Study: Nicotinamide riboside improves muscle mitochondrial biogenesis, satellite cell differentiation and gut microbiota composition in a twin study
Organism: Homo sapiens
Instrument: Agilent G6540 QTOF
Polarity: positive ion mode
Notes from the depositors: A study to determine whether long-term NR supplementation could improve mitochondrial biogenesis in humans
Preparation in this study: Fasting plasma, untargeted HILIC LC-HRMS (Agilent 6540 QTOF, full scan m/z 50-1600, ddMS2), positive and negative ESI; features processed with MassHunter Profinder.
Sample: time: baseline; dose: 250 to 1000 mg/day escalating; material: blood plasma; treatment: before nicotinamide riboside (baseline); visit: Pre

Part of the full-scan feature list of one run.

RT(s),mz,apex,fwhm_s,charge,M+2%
214,524.371,3.9e2,12,-,-
214,244.191,1.3e3,12,-,-
214,584.473,1.1e3,35,1,-
214,276.195,1.0e3,15,-,-
214,322.961,6.5e2,4,-,-
214,675.674,6.2e2,8,-,-
214,346.132,5.7e2,12,-,-
214,290.905,5.3e2,6,-,-
214,320.964,5.2e2,2,-,-
214,266.225,5.1e2,6,-,-
214,676.678,4.8e2,7,-,-
214,370.879,4.7e2,6,-,-
214,275.094,4.6e2,6,-,-
214,234.096,4.2e2,10,-,-
214,692.375,3.7e2,12,-,-
215,312.156,1.2e3,12,-,-
215,243.288,9.6e2,11,-,-
215,246.784,9.2e2,11,-,-
215,239.149,8.2e2,10,-,-
215,384.349,8.0e2,9,-,-
215,318.719,5.8e2,14,-,-
215,369.380,5.6e2,3,-,-
215,615.091,5.5e2,8,-,-
215,319.285,4.7e2,6,-,-
215,525.140,4.6e2,5,-,-
215,213.139,4.6e2,7,-,-
215,251.186,4.0e2,5,-,-
215,172.097,3.8e2,7,-,-
216,337.142,1.7e3,12,1,-
216,122.096,8.6e2,23,-,-
216,396.646,7.3e2,11,-,-
216,322.713,7.3e2,8,-,-
216,817.713,5.9e2,9,-,-
216,305.043,5.2e2,2,-,-
216,170.854,5.2e2,18,-,-
216,618.438,4.4e2,4,-,-
216,978.120,4.3e2,8,-,-
216,298.243,4.1e2,5,-,-
216,616.448,4.0e2,13,-,-
216,484.409,7.5e2,7,-,-
216,323.053,6.8e2,5,-,-
216,472.575,6.3e2,9,-,-
216,620.439,5.6e2,13,-,-
216,819.710,5.5e2,9,-,-
216,710.208,5.4e2,13,-,-
216,272.230,5.3e2,6,-,-
216,807.132,4.8e2,4,-,-
216,347.317,4.8e2,10,-,-
216,708.491,4.3e2,6,-,-
216,193.143,4.0e2,6,-,-
216,279.032,3.7e2,9,-,-
217,350.111,7.5e2,7,-,-
217,402.100,5.6e2,11,-,-
217,601.474,5.0e2,4,-,-
217,422.345,4.2e2,3,-,-
217,196.024,9.8e2,9,-,-
217,226.179,6.8e2,6,-,-
217,305.047,6.6e2,6,-,-
217,273.739,4.8e2,6,-,-
217,815.717,4.2e2,8,-,-
218,395.357,1.3e3,9,-,-
218,320.716,1.1e3,13,-,-
218,425.366,8.6e2,22,-,-
218,302.123,7.8e2,2,-,-
218,796.783,4.9e2,12,-,-
219,378.329,8.4e2,9,-,-
219,322.285,7.7e2,16,-,-
219,288.228,4.6e2,10,-,-
219,325.201,4.6e2,15,-,-
219,168.123,4.2e2,15,-,-
219,139.049,4.1e2,4,-,-
219,272.233,6.6e2,5,-,-
219,452.606,5.5e2,10,-,-
219,454.374,5.4e2,5,-,-
219,602.467,4.4e2,4,-,-
219,115.085,4.2e2,10,-,-
219,585.351,4.0e2,8,-,-
220,375.098,7.1e2,18,-,-
220,282.148,5.4e2,7,-,-
220,167.153,4.4e2,4,-,-
220,836.647,4.3e2,7,-,-
220,396.354,4.0e2,7,-,-
220,331.061,4.0e2,4,-,-
221,570.457,2.0e3,71,-,-
221,212.144,1.1e3,20,-,-
221,273.048,1.0e3,6,-,-
221,707.491,9.9e2,15,1,-
221,628.498,7.4e2,9,-,-
221,81.988,5.8e2,15,-,-
221,199.062,4.9e2,5,-,-
221,472.371,3.7e2,6,-,-
221,111.056,3.7e2,5,-,-
221,122.054,9.3e2,12,-,-
221,615.485,5.5e2,23,-,-
221,422.305,4.0e2,5,-,-
222,131.118,1.7e3,6,-,-
222,541.450,8.1e2,44,-,-
222,199.128,7.6e2,14,-,-
222,391.342,6.7e2,18,-,-
222,234.221,6.1e2,10,-,-
